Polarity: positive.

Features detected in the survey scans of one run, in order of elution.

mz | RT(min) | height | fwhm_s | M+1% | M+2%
241.888 | 13.36 | 2.6e1 | 8 | - | -
143.963 | 13.37 | 5.1e1 | 11 | - | -
142.990 | 13.37 | 1.9e1 | 11 | - | -
353.278 | 13.38 | 3.1e1 | 4 | - | -
482.412 | 13.39 | 2.5e1 | 6 | - | -
487.376 | 13.40 | 3.2e1 | 3 | - | -
158.970 | 13.42 | 2.8e1 | 5 | - | -
457.248 | 13.42 | 2.0e1 | 6 | - | -
140.999 | 13.43 | 3.6e1 | 17 | - | -
336.333 | 13.43 | 3.5e1 | 3 | - | -
115.970 | 13.43 | 3.3e1 | 7 | - | -
223.993 | 13.44 | 2.0e1 | 9 | - | -
165.990 | 13.44 | 1.7e1 | 11 | - | -
143.964 | 13.45 | 4.6e1 | 7 | - | -
141.961 | 13.45 | 3.4e1 | 4 | - | -
263.248 | 13.45 | 2.4e1 | 7 | - | -
113.018 | 13.46 | 3.4e1 | 24 | - | -
443.345 | 13.48 | 3.5e1 | 9 | - | -
243.886 | 13.48 | 2.8e1 | 7 | - | -
448.261 | 13.49 | 3.9e1 | 3 | - | -
101.073 | 13.50 | 1.8e1 | 10 | - | -
241.888 | 13.51 | 2.1e1 | 4 | - | -
100.012 | 13.51 | 1.9e1 | 10 | - | -
438.398 | 13.53 | 1.7e1 | 4 | - | -
137.966 | 13.53 | 1.5e1 | 3 | - | -
444.347 | 13.55 | 1.4e1 | 4 | - | -
473.277 | 13.56 | 7.8e1 | 7 | 32 | -
543.190 | 13.56 | 2.0e1 | 4 | - | -
991.575 | 13.56 | 4.5e1 | 4 | - | -
336.330 | 13.56 | 3.3e1 | 4 | - | -
112.523 | 13.57 | 2.6e1 | 4 | - | -
1020.484 | 13.57 | 2.0e1 | 3 | - | -
101.510 | 13.57 | 1.5e1 | 8 | - | -
641.120 | 13.58 | 1.9e1 | 5 | - | -
531.283 | 13.58 | 1.8e1 | 7 | - | -
313.270 | 13.59 | 6.1e1 | 11 | - | -
271.099 | 13.59 | 6.0e1 | 13 | - | -
578.204 | 13.59 | 5.6e1 | 11 | - | -
1022.472 | 13.59 | 4.5e1 | 4 | - | -
529.404 | 13.59 | 2.8e1 | 5 | - | -
917.538 | 13.60 | 4.7e1 | 7 | - | -
991.555 | 13.60 | 4.4e1 | 4 | - | -
1121.384 | 13.60 | 2.1e1 | 6 | - | -
893.502 | 13.60 | 2.0e1 | 6 | - | -
1123.401 | 13.60 | 1.7e1 | 6 | - | -
711.221 | 13.61 | 7.8e1 | 8 | - | -
537.198 | 13.61 | 6.8e1 | 9 | - | -
528.340 | 13.61 | 5.8e1 | 8 | - | -
947.544 | 13.61 | 5.5e1 | 7 | - | -
713.213 | 13.61 | 3.2e1 | 9 | - | -
580.230 | 13.61 | 3.0e1 | 8 | - | -
110.023 | 13.61 | 2.2e1 | 5 | - | -
290.616 | 13.61 | 7.7e1 | 14 | - | -
536.187 | 13.61 | 5.4e1 | 4 | - | -
1019.473 | 13.61 | 4.4e1 | 6 | - | -
291.615 | 13.61 | 3.5e1 | 15 | - | -
781.338 | 13.61 | 2.5e1 | 7 | - | -
780.849 | 13.61 | 1.8e1 | 6 | - | -
339.286 | 13.61 | 1.7e1 | 3 | - | -
565.210 | 13.61 | 1.6e1 | 4 | - | -
582.221 | 13.61 | 1.4e1 | 5 | - | -
538.202 | 13.62 | 4.9e1 | 9 | - | -
639.139 | 13.62 | 3.6e1 | 11 | - | -
537.702 | 13.62 | 1.9e1 | 5 | - | -
619.120 | 13.62 | 1.6e1 | 6 | - | -
506.266 | 13.63 | 6.0e1 | 12 | - | -
536.196 | 13.63 | 4.8e1 | 12 | - | -
512.236 | 13.63 | 4.3e1 | 7 | - | -
1024.460 | 13.63 | 3.1e1 | 4 | - | -
918.527 | 13.63 | 2.6e1 | 10 | - | -
443.339 | 13.63 | 2.4e1 | 6 | - | -
992.565 | 13.63 | 2.3e1 | 8 | - | -
513.230 | 13.63 | 2.2e1 | 5 | - | -
1018.471 | 13.63 | 1.8e1 | 5 | - | -
291.115 | 13.64 | 2.3e1 | 11 | - | -
1504.740 | 13.64 | 2.0e1 | 6 | - | -
538.694 | 13.64 | 1.9e1 | 5 | - | -
269.099 | 13.65 | 1.9e1 | 5 | - | -
540.202 | 13.67 | 8.1e1 | 13 | - | -
138.977 | 13.67 | 1.6e1 | 8 | - | -
639.134 | 13.67 | 3.5e1 | 5 | - | -
140.996 | 13.67 | 3.0e1 | 5 | - | -
101.075 | 13.67 | 2.3e1 | 12 | - | -
917.527 | 13.69 | 4.6e1 | 6 | - | -
141.986 | 13.70 | 4.4e1 | 6 | - | -
263.245 | 13.70 | 3.0e1 | 5 | - | -
600.464 | 13.70 | 1.7e1 | 4 | - | -
101.011 | 13.70 | 1.4e1 | 5 | - | -
506.263 | 13.71 | 3.8e1 | 4 | - | -
277.223 | 13.72 | 6.7e1 | 5 | - | -
165.993 | 13.72 | 1.6e1 | 3 | - | -
399.308 | 13.72 | 2.1e1 | 4 | - | -
543.197 | 13.73 | 1.7e1 | 6 | - | -
650.390 | 13.74 | 3.1e1 | 4 | - | -
790.598 | 13.74 | 1.8e1 | 2 | - | -
337.281 | 13.76 | 7.6e1 | 16 | - | -
139.992 | 13.76 | 7.2e1 | 49 | - | -
182.965 | 13.76 | 3.3e1 | 6 | - | -
457.244 | 13.76 | 1.5e1 | 4 | - | -
115.970 | 13.77 | 3.6e1 | 6 | - | -
747.442 | 13.78 | 2.1e1 | 4 | - | -
783.374 | 13.78 | 1.7e1 | 3 | - | -
466.437 | 13.78 | 1.6e1 | 4 | - | -
634.376 | 13.78 | 1.6e1 | 3 | - | -
223.988 | 13.78 | 2.2e1 | 4 | 27 | -
422.393 | 13.78 | 1.9e1 | 8 | - | -
512.423 | 13.79 | 2.7e1 | 3 | - | -
537.210 | 13.79 | 2.3e1 | 3 | - | -
546.401 | 13.79 | 2.3e1 | 4 | - | -
145.957 | 13.79 | 2.3e1 | 5 | - | -
611.323 | 13.79 | 1.9e1 | 4 | - | -
184.989 | 13.80 | 5.8e1 | 20 | - | -
241.891 | 13.80 | 2.4e1 | 4 | - | -
491.183 | 13.80 | 2.4e1 | 12 | - | -
100.014 | 13.81 | 2.8e1 | 19 | - | -
101.510 | 13.82 | 1.5e1 | 16 | - | -
263.241 | 13.83 | 3.4e1 | 6 | - | -
468.400 | 13.83 | 3.2e1 | 3 | - | -
562.344 | 13.83 | 3.0e1 | 4 | - | -
438.401 | 13.83 | 2.9e1 | 3 | - | -
443.342 | 13.83 | 1.6e1 | 4 | - | -
493.177 | 13.83 | 1.4e1 | 4 | - | -
280.272 | 13.83 | 4.9e1 | 3 | - | -
457.240 | 13.84 | 1.6e1 | 6 | - | -
186.981 | 13.85 | 3.2e1 | 3 | - | -
138.981 | 13.85 | 1.8e1 | 11 | - | -
408.378 | 13.87 | 4.1e1 | 4 | - | -
429.326 | 13.87 | 3.1e1 | 5 | - | -
145.957 | 13.87 | 2.4e1 | 3 | - | -
424.381 | 13.87 | 2.2e1 | 7 | - | -
364.348 | 13.88 | 2.8e1 | 5 | - | -
523.265 | 13.88 | 1.6e1 | 5 | - | -
115.968 | 13.89 | 3.6e1 | 5 | - | -
243.894 | 13.89 | 4.6e1 | 11 | - | -
311.265 | 13.90 | 4.6e1 | 4 | - | -
245.884 | 13.90 | 2.1e1 | 7 | - | -
241.887 | 13.91 | 2.4e1 | 8 | - | -
140.996 | 13.93 | 4.3e1 | 12 | - | -
145.962 | 13.93 | 2.4e1 | 3 | - | -
141.956 | 13.94 | 2.3e1 | 3 | - | -
113.968 | 13.94 | 1.8e1 | 6 | - | -
141.985 | 13.95 | 5.1e1 | 6 | - | -
878.657 | 13.96 | 1.6e1 | 3 | - | -
184.990 | 13.97 | 6.3e1 | 15 | - | -
112.519 | 13.97 | 4.2e1 | 49 | - | -
113.019 | 13.97 | 3.4e1 | 5 | - | -
145.958 | 13.97 | 2.7e1 | 2 | - | -
311.264 | 14.00 | 2.9e1 | 5 | - | -
142.991 | 14.00 | 1.7e1 | 5 | - | -
241.892 | 14.00 | 2.5e1 | 4 | - | -
245.888 | 14.00 | 2.3e1 | 3 | - | -
834.624 | 14.00 | 1.8e1 | 4 | - | -
101.073 | 14.01 | 2.0e1 | 16 | - | -
117.963 | 14.01 | 1.7e1 | 14 | - | -
140.998 | 14.02 | 4.7e1 | 12 | - | -
550.377 | 14.02 | 2.3e1 | 3 | - | -
100.011 | 14.02 | 2.1e1 | 10 | - | -
417.245 | 14.03 | 4.4e1 | 6 | - | -
113.017 | 14.04 | 3.8e1 | 16 | - | -
112.521 | 14.04 | 3.8e1 | 22 | - | -
110.021 | 14.04 | 2.0e1 | 34 | - | -
284.922 | 14.04 | 2.0e1 | 5 | - | -
184.992 | 14.05 | 6.5e1 | 9 | - | -
165.991 | 14.05 | 1.9e1 | 6 | - | -
311.258 | 14.05 | 1.8e1 | 5 | - | -
141.977 | 14.06 | 6.0e1 | 3 | - | -
790.605 | 14.06 | 2.1e1 | 4 | - | -
337.281 | 14.07 | 5.4e1 | 4 | - | -
143.964 | 14.08 | 6.4e1 | 31 | - | -
263.240 | 14.08 | 5.2e1 | 4 | - | -
182.969 | 14.08 | 4.3e1 | 26 | - | -
746.580 | 14.08 | 2.2e1 | 4 | - | -
818.621 | 14.08 | 1.4e1 | 4 | - | -
263.244 | 14.09 | 4.8e1 | 4 | - | -
355.287 | 14.09 | 2.2e1 | 5 | - | -
466.428 | 14.10 | 2.0e1 | 6 | - | -
100.011 | 14.11 | 2.1e1 | 3 | - | -
158.963 | 14.11 | 1.9e1 | 6 | - | -
145.960 | 14.11 | 2.3e1 | 3 | - | -
658.511 | 14.15 | 1.7e1 | 3 | - | -
261.226 | 14.16 | 7.8e1 | 3 | - | -
610.379 | 14.16 | 6.6e1 | 3 | - | -
702.554 | 14.16 | 3.4e1 | 5 | - | -
243.220 | 14.16 | 2.4e1 | 4 | - | -
491.178 | 14.16 | 1.4e1 | 4 | - | -
333.159 | 14.16 | 7.6e1 | 4 | - | -
332.148 | 14.16 | 4.3e1 | 4 | - | -
109.104 | 14.16 | 3.5e1 | 3 | - | -
223.174 | 14.16 | 2.4e1 | 4 | - | -
123.122 | 14.16 | 2.1e1 | 5 | - | -
311.268 | 14.16 | 1.7e1 | 4 | - | -
339.152 | 14.17 | 3.2e1 | 4 | - | -
570.466 | 14.17 | 2.4e1 | 5 | - | -
141.987 | 14.18 | 3.1e1 | 5 | - | -
594.592 | 14.18 | 1.6e1 | 3 | - | -
599.420 | 14.18 | 1.4e1 | 4 | - | -
245.883 | 14.19 | 2.2e1 | 5 | - | -
284.917 | 14.20 | 2.2e1 | 5 | - | -
145.956 | 14.20 | 2.0e1 | 3 | - | -
184.987 | 14.21 | 6.6e1 | 2 | - | -
